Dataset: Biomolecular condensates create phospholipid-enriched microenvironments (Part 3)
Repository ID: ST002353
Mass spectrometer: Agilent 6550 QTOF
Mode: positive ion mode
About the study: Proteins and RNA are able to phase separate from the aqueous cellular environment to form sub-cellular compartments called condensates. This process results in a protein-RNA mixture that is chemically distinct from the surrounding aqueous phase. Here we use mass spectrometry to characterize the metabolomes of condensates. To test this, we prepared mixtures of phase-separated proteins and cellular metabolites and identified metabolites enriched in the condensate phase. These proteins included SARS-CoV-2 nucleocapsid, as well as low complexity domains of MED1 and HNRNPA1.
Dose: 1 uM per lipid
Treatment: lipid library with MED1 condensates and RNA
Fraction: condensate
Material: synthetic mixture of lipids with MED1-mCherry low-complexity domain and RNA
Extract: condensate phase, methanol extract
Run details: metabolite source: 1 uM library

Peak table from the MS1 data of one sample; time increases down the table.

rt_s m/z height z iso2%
1029 379.183 1.1e4 - -
1030 328.112 1.6e4 - -
1030 412.281 1.4e4 - -
1030 173.091 8.8e3 - -
1033 651.135 2.1e4 - -
1033 313.195 5.7e3 - -
1036 177.088 6.5e3 - -
1036 660.082 6.1e3 - -
1038 269.174 5.0e3 - -
1039 682.064 7.3e3 - -
1039 269.247 6.0e3 - -
1040 473.265 8.2e3 - -
1041 302.020 5.1e3 - -
1042 335.331 4.2e3 - -
1042 368.096 7.0e3 - -
1042 413.270 5.2e3 - -
1044 704.046 7.8e3 - -
1044 285.241 3.9e3 - -
1046 368.255 3.5e4 - -
1046 359.183 4.2e3 - -
1046 344.015 9.4e3 - -
1046 313.197 4.4e3 - -
1047 204.123 2.7e3 - -
1048 347.013 1.9e4 1 -
1048 368.995 8.7e3 1 -
1048 390.977 5.4e3 - -
1048 643.346 3.1e3 - -
1048 327.290 3.0e3 - -
1048 340.083 2.9e3 - -
1048 415.244 2.5e3 - -
1049 271.226 3.3e3 - -
1050 247.226 4.8e3 - -
1050 289.248 4.6e3 - -
1050 411.360 2.2e3 - -
1050 215.164 2.1e3 - -
1050 197.080 2.1e3 - -
1051 335.179 8.3e3 - -
1051 726.028 7.1e3 1 -
1051 1009.171 3.2e3 - -
1051 280.209 2.8e3 - -
1051 199.133 2.4e3 - -
1051 428.285 2.3e3 - -
1051 965.206 2.1e3 - -
1051 683.067 2.0e3 - -
1051 356.324 1.9e3 - -
1052 207.174 2.3e3 - -
1052 387.283 2.2e3 - -
1052 451.316 2.1e3 - -
1052 385.341 2.1e3 - -
1053 313.237 8.5e3 - -
1053 299.222 5.8e3 - -
1053 335.127 4.2e3 - -
1053 391.284 3.9e3 - -
1053 313.144 3.8e3 - -
1053 250.185 2.2e3 - -
1054 283.263 5.4e3 - -
1054 355.297 3.8e3 - -
1054 313.273 3.7e3 - -
1054 278.146 3.6e3 - -
1054 243.195 3.1e3 - -
1055 389.974 3.1e4 - -
1055 748.010 4.3e3 - -
1055 289.245 3.7e3 - -
1055 275.167 3.4e3 - -
1055 487.303 2.8e3 - -
1055 373.268 2.7e3 - -
1055 235.203 2.6e3 - -
1055 386.264 2.5e3 - -
1055 295.261 1.8e3 - -
1056 507.943 5.8e3 - -
1056 232.154 2.6e3 - -
1056 675.467 2.5e3 - -
1057 335.182 9.5e3 - -
1057 238.143 4.1e3 - -
1057 359.243 2.8e3 - -
1057 365.251 2.5e3 - -
1057 321.277 2.5e3 - -
1057 217.120 2.4e3 - -
1057 357.310 2.4e3 - -
1057 361.022 1.7e3 - -
1058 271.196 2.6e3 - -
1058 211.170 2.2e3 - -
1058 181.085 2.1e3 - -
1058 252.162 2.0e3 - -
1059 260.188 2.4e3 - -
1059 245.188 2.2e3 - -
1059 336.078 2.1e3 - -
1059 111.051 1.9e3 - -
1060 322.912 4.2e3 - -
1060 102.055 3.0e3 - -
1060 363.287 2.6e3 - -
1060 259.162 2.6e3 - -
1060 1031.153 2.4e3 - -
1060 364.181 2.2e3 - -
1060 471.976 2.2e3 - -
1060 270.171 2.2e3 - -
1060 314.271 2.2e3 - -
1061 227.128 3.0e3 - -
1061 363.251 2.5e3 - -
1061 354.284 2.2e3 - -
1061 175.111 2.1e3 - -
1061 341.307 2.0e3 - -
1061 398.164 1.8e3 - -
1062 223.129 4.4e3 - -
1062 287.231 3.8e3 - -
1062 204.121 3.4e3 - -
1062 230.175 2.2e3 - -
1062 270.143 2.1e3 - -
1063 299.255 3.8e3 - -
1063 399.320 3.1e3 - -
1063 226.188 3.1e3 - -
1063 331.220 2.6e3 - -
1063 259.167 2.2e3 - -
1063 429.329 1.6e3 - -
1064 309.279 2.4e3 - -
1064 397.342 2.2e3 - -
1064 401.209 2.1e3 - -
1064 232.064 2.0e3 - -
1064 207.137 1.8e3 - -
1065 155.078 2.8e3 - -
1065 148.999 2.5e3 - -
1065 411.358 2.1e3 - -
1065 201.148 1.9e3 - -
1066 680.422 5.0e3 - -
1066 141.065 3.3e3 - -
1066 314.239 3.2e3 - -
1066 261.221 2.7e3 - -
1067 133.097 2.0e4 - -
1067 233.190 2.2e3 - -
1067 254.146 1.9e3 - -
1068 213.112 2.9e3 - -
1068 193.122 2.2e3 - -
1069 299.227 5.8e3 - -
1069 217.105 3.5e3 - -
1070 341.274 4.6e3 - -
1070 696.101 4.3e3 - -
1070 259.201 3.8e3 - -
1070 271.200 3.0e3 - -
1070 148.982 2.7e3 - -
1070 115.086 2.5e3 - -
1070 415.316 1.7e3 - -
1070 324.004 1.7e3 - -
1071 273.215 2.9e3 - -
1071 319.261 2.6e3 - -
1071 245.078 2.6e3 - -
1071 331.023 1.9e3 - -
1071 479.164 1.8e3 - -
1072 287.197 4.3e3 - -
1072 343.292 2.9e3 - -
1072 197.117 2.4e3 - -
1072 220.934 2.0e3 - -
1073 695.098 1.6e4 - -
1073 739.062 1.1e4 - -
1073 299.221 6.8e3 - -
1073 355.223 3.1e3 - -
1073 299.255 3.1e3 - -
1073 318.914 2.8e3 - -
1073 285.131 2.2e3 - -
1073 181.122 2.0e3 - -
1074 287.230 3.4e3 - -
1074 413.191 3.3e3 - -
1074 232.156 2.8e3 - -
1074 278.260 2.2e3 - -
1074 342.197 1.8e3 - -
1074 306.175 1.6e3 - -
1075 287.235 3.9e3 - -
1075 285.107 2.2e3 - -
1075 179.069 1.7e3 - -
1076 256.999 2.8e3 - -
1076 123.080 2.2e3 - -
1076 309.280 2.1e3 - -
1076 157.086 2.0e3 - -
1076 137.096 2.0e3 - -
1077 783.026 5.6e3 - -
1077 463.168 3.4e3 - -
1077 305.208 3.2e3 - -
1077 289.177 3.0e3 - -
1077 331.222 2.8e3 - -
1077 346.172 2.4e3 - -
1077 273.111 1.8e3 - -
1078 301.213 4.7e3 - -
1078 285.241 3.4e3 - -
1078 226.189 2.9e3 - -
1078 327.290 2.7e3 - -
1078 155.107 2.5e3 - -
1078 231.096 2.2e3 - -
1078 230.176 2.1e3 - -
1079 429.186 7.2e3 - -
1079 299.227 6.7e3 - -
1079 457.042 5.1e3 - -
1079 391.210 3.5e3 - -
1079 775.060 2.6e3 - -
1079 266.181 2.0e3 - -
1080 360.047 1.4e4 - -
1080 62.981 7.7e3 - -
1080 88.978 5.2e3 - -
1080 199.169 4.6e3 - -
1080 273.179 4.0e3 - -
1080 471.057 3.2e3 - -
1080 598.955 3.1e3 - -
